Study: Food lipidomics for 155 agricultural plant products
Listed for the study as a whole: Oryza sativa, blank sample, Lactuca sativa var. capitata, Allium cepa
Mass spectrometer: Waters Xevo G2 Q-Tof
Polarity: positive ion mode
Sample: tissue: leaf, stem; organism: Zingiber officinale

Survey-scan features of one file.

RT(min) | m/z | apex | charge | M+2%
2.07 | 235.2059 | 3.7e2 | - | -
2.07 | 392.3164 | 3.1e2 | - | -
2.08 | 383.2558 | 1.6e3 | - | -
2.08 | 446.3237 | 7.3e2 | - | -
2.08 | 393.3029 | 6.6e2 | - | -
2.08 | 417.3219 | 4.4e2 | - | -
2.08 | 199.1695 | 4.1e2 | - | -
2.08 | 812.4892 | 3.9e2 | - | -
2.08 | 305.2484 | 3.8e2 | - | -
2.08 | 584.4118 | 3.6e2 | - | -
2.08 | 372.2611 | 3.1e2 | - | -
2.08 | 325.2538 | 1.2e3 | - | -
2.08 | 415.2837 | 5.8e2 | - | -
2.08 | 128.1085 | 4.8e2 | - | -
2.08 | 109.1026 | 3.8e2 | - | -
2.08 | 303.2281 | 3.2e2 | - | -
2.09 | 259.2044 | 4.2e2 | - | -
2.09 | 1018.5551 | 4.0e2 | - | -
2.09 | 163.0730 | 3.3e2 | - | -
2.09 | 504.3457 | 1.2e3 | - | -
2.09 | 336.3271 | 6.8e2 | - | -
2.09 | 171.1425 | 6.4e2 | - | -
2.09 | 674.4494 | 6.4e2 | - | -
2.09 | 399.2492 | 4.4e2 | - | -
2.09 | 403.4028 | 4.1e2 | - | -
2.09 | 347.2727 | 3.5e2 | - | -
2.09 | 600.4211 | 3.4e2 | - | -
2.10 | 190.9617 | 6.3e2 | - | -
2.10 | 285.2220 | 5.9e2 | - | -
2.10 | 419.2994 | 5.6e2 | - | -
2.11 | 359.2616 | 7.5e2 | - | -
2.11 | 153.1280 | 7.4e2 | - | -
2.11 | 419.2923 | 5.1e2 | - | -
2.11 | 585.4246 | 4.3e2 | - | -
2.12 | 474.3238 | 1.3e3 | - | -
2.12 | 347.2239 | 5.6e2 | - | -
2.12 | 358.2439 | 4.9e2 | - | -
2.12 | 303.2333 | 3.6e2 | - | -
2.13 | 323.2286 | 4.0e2 | - | -
2.13 | 438.3150 | 3.6e2 | - | -
2.15 | 629.2560 | 1.6e3 | 1 | -
2.15 | 418.2967 | 1.5e3 | - | -
2.15 | 480.3334 | 1.4e3 | - | -
2.15 | 285.2189 | 6.6e2 | - | -
2.15 | 207.1775 | 3.8e2 | - | -
2.15 | 628.2625 | 3.6e2 | - | -
2.16 | 840.5419 | 1.2e3 | - | -
2.16 | 771.5070 | 9.4e2 | - | -
2.16 | 179.0711 | 6.1e2 | - | -
2.16 | 352.3169 | 5.8e2 | - | -
2.18 | 184.0746 | 9.1e2 | - | -
2.18 | 583.3890 | 3.6e2 | - | -
2.19 | 588.3586 | 9.3e2 | - | -
2.19 | 373.2732 | 6.0e2 | - | -
2.19 | 375.2507 | 5.3e2 | - | -
2.19 | 602.4319 | 5.1e2 | - | -
2.19 | 137.0619 | 3.9e2 | - | -
2.21 | 317.2465 | 9.1e2 | - | -
2.21 | 1352.4004 | 3.4e2 | - | -
2.22 | 331.2632 | 1.4e3 | - | -
2.22 | 517.3678 | 1.2e3 | - | -
2.22 | 490.3524 | 9.3e2 | - | -
2.22 | 285.1856 | 5.1e2 | - | -
2.22 | 151.0796 | 3.6e2 | - | -
2.22 | 584.4246 | 3.5e2 | - | -
2.22 | 354.2475 | 3.2e2 | - | -
2.23 | 177.0908 | 1.6e3 | - | -
2.23 | 400.2857 | 1.3e3 | - | -
2.23 | 381.2825 | 7.9e2 | - | -
2.23 | 355.2631 | 6.4e2 | - | -
2.25 | 263.2343 | 1.6e3 | - | -
2.25 | 371.2523 | 1.0e3 | 1 | -
2.25 | 177.0536 | 7.2e2 | - | -
2.25 | 151.0763 | 3.9e2 | - | -
2.26 | 177.0581 | 5.0e2 | - | -
2.27 | 263.2386 | 1.4e3 | 1 | -
2.27 | 461.3247 | 8.0e2 | - | -
2.27 | 460.3054 | 4.6e2 | - | -
2.28 | 207.1695 | 9.3e2 | - | -
2.28 | 650.4400 | 9.0e2 | 1 | -
2.28 | 432.3487 | 5.1e2 | - | -
2.28 | 447.3734 | 3.9e2 | - | -
2.30 | 135.0815 | 1.2e3 | - | -
2.30 | 217.1974 | 1.1e3 | - | -
2.30 | 425.2456 | 9.8e2 | - | -
2.30 | 185.1198 | 9.7e2 | - | -
2.30 | 207.1768 | 8.5e2 | - | -
2.30 | 159.0819 | 7.2e2 | - | -
2.30 | 814.5130 | 6.7e2 | - | -
2.30 | 123.1170 | 6.1e2 | - | -
2.30 | 121.1018 | 5.2e2 | - | -
2.30 | 245.2238 | 4.4e2 | - | -
2.30 | 163.0769 | 4.4e2 | - | -
2.30 | 128.1049 | 3.2e2 | - | -
2.33 | 593.2747 | 9.4e2 | - | -
2.33 | 429.2992 | 8.9e2 | - | -
2.33 | 205.1991 | 6.3e2 | - | -
2.33 | 357.2840 | 4.8e2 | - | -
2.33 | 402.2953 | 3.5e2 | - | -
2.34 | 417.2997 | 1.1e3 | - | -
2.34 | 215.1813 | 8.9e2 | - | -
2.34 | 301.2213 | 5.2e2 | - | -
2.34 | 560.3983 | 4.0e2 | - | -
2.34 | 688.4714 | 3.2e2 | - | -
2.36 | 721.4544 | 3.3e2 | - | -
2.36 | 360.2578 | 3.3e2 | - | -
2.37 | 432.3098 | 5.6e2 | - | -
2.37 | 170.1313 | 4.9e2 | - | -
2.37 | 617.4072 | 4.5e2 | - | -
2.37 | 434.3196 | 4.5e2 | - | -
2.37 | 702.4826 | 3.8e2 | - | -
2.37 | 433.3231 | 3.5e2 | - | -
2.38 | 367.2299 | 9.5e2 | - | -
2.38 | 397.2690 | 9.4e2 | - | -
2.38 | 188.9580 | 7.3e2 | - | -
2.38 | 485.3441 | 6.5e2 | - | -
2.38 | 585.4330 | 5.1e2 | - | -
2.39 | 353.2480 | 1.2e3 | - | -
2.39 | 359.2570 | 9.6e2 | - | -
2.39 | 245.1885 | 7.8e2 | - | -
2.39 | 619.4280 | 5.9e2 | - | -
2.39 | 403.2806 | 5.0e2 | - | -
2.39 | 368.2261 | 5.0e2 | - | -
2.39 | 347.2531 | 4.5e2 | - | -
2.39 | 384.2617 | 4.5e2 | - | -
2.40 | 363.2902 | 1.2e3 | - | -
2.40 | 414.3030 | 4.9e2 | - | -
2.40 | 412.2838 | 3.7e2 | - | -
2.40 | 147.0452 | 3.2e2 | - | -
2.40 | 147.9322 | 1.1e3 | - | -
2.40 | 826.5119 | 9.7e2 | 1 | -
2.40 | 149.9298 | 8.1e2 | - | -
2.40 | 279.1960 | 6.4e2 | - | -
2.40 | 402.2680 | 3.7e2 | - | -
2.40 | 490.3680 | 3.6e2 | - | -
2.41 | 427.2844 | 1.0e3 | - | -
2.41 | 524.3700 | 8.0e2 | - | -
2.41 | 177.0554 | 5.2e2 | - | -
2.41 | 169.1232 | 3.8e2 | - | -
2.41 | 369.2398 | 3.5e2 | - | -
2.42 | 680.4847 | 4.0e2 | - | -
2.42 | 207.1649 | 3.8e2 | - | -
2.43 | 460.3499 | 4.4e2 | - | -
2.43 | 149.0220 | 3.4e2 | - | -
2.44 | 567.3760 | 9.8e2 | - | -
2.44 | 188.9615 | 5.5e2 | - | -
2.44 | 618.4359 | 5.5e2 | - | -
2.44 | 617.4037 | 3.9e2 | - | -
2.44 | 391.2730 | 3.3e2 | - | -
2.45 | 565.4145 | 7.9e2 | - | -
2.45 | 177.0946 | 3.3e2 | - | -
2.46 | 343.2253 | 5.7e2 | - | -
2.46 | 190.9620 | 4.2e2 | - | -
2.47 | 401.2659 | 1.5e3 | - | -
2.47 | 483.3516 | 5.2e2 | - | -
2.47 | 354.2481 | 3.5e2 | - | -
2.47 | 261.1805 | 3.3e2 | - | -
2.48 | 401.2584 | 6.8e2 | - | -
2.48 | 169.1319 | 5.0e2 | - | -
2.48 | 402.2761 | 3.6e2 | - | -
2.49 | 379.2782 | 4.1e2 | - | -
2.49 | 179.0713 | 3.6e2 | - | -
2.49 | 387.2834 | 3.4e2 | - | -
2.49 | 137.0607 | 3.2e2 | - | -
2.50 | 181.1235 | 1.6e3 | 1 | -
2.50 | 385.2725 | 8.7e2 | 1 | -
2.50 | 313.2709 | 7.8e2 | - | -
2.50 | 167.1068 | 7.3e2 | - | -
2.50 | 331.2849 | 6.1e2 | - | -
2.50 | 271.2775 | 3.7e2 | - | -
2.51 | 443.3157 | 1.2e3 | - | -
2.51 | 353.2855 | 8.3e2 | - | -
2.51 | 563.3881 | 6.0e2 | - | -
2.51 | 444.3135 | 5.2e2 | - | -
2.51 | 463.3307 | 4.2e2 | - | -
2.53 | 171.1492 | 7.7e2 | - | -
2.53 | 617.4110 | 7.1e2 | - | -
2.53 | 215.1798 | 5.3e2 | - | -
2.53 | 177.0532 | 4.8e2 | - | -
2.53 | 153.1278 | 4.6e2 | - | -
2.53 | 221.1560 | 4.1e2 | - | -
2.53 | 301.2245 | 4.0e2 | - | -
2.53 | 189.1637 | 3.2e2 | - | -
2.54 | 417.2956 | 5.7e2 | - | -
2.54 | 582.4063 | 5.0e2 | - | -
2.54 | 151.0791 | 4.2e2 | - | -
2.54 | 247.1726 | 3.8e2 | - | -
2.56 | 147.0815 | 1.2e3 | - | -
2.56 | 235.2052 | 1.2e3 | - | -
2.56 | 217.1979 | 1.1e3 | - | -
2.56 | 1163.3393 | 8.8e2 | - | -
2.56 | 188.9589 | 6.4e2 | - | -
2.56 | 601.3487 | 4.5e2 | - | -
2.56 | 283.2791 | 3.6e2 | - | -
2.56 | 135.0806 | 3.4e2 | - | -
2.59 | 429.2929 | 9.1e2 | 1 | -
2.59 | 171.1528 | 3.6e2 | - | -
2.59 | 416.3045 | 3.4e2 | - | -
2.61 | 415.2893 | 1.1e3 | - | -
2.62 | 190.9507 | 7.7e2 | - | -
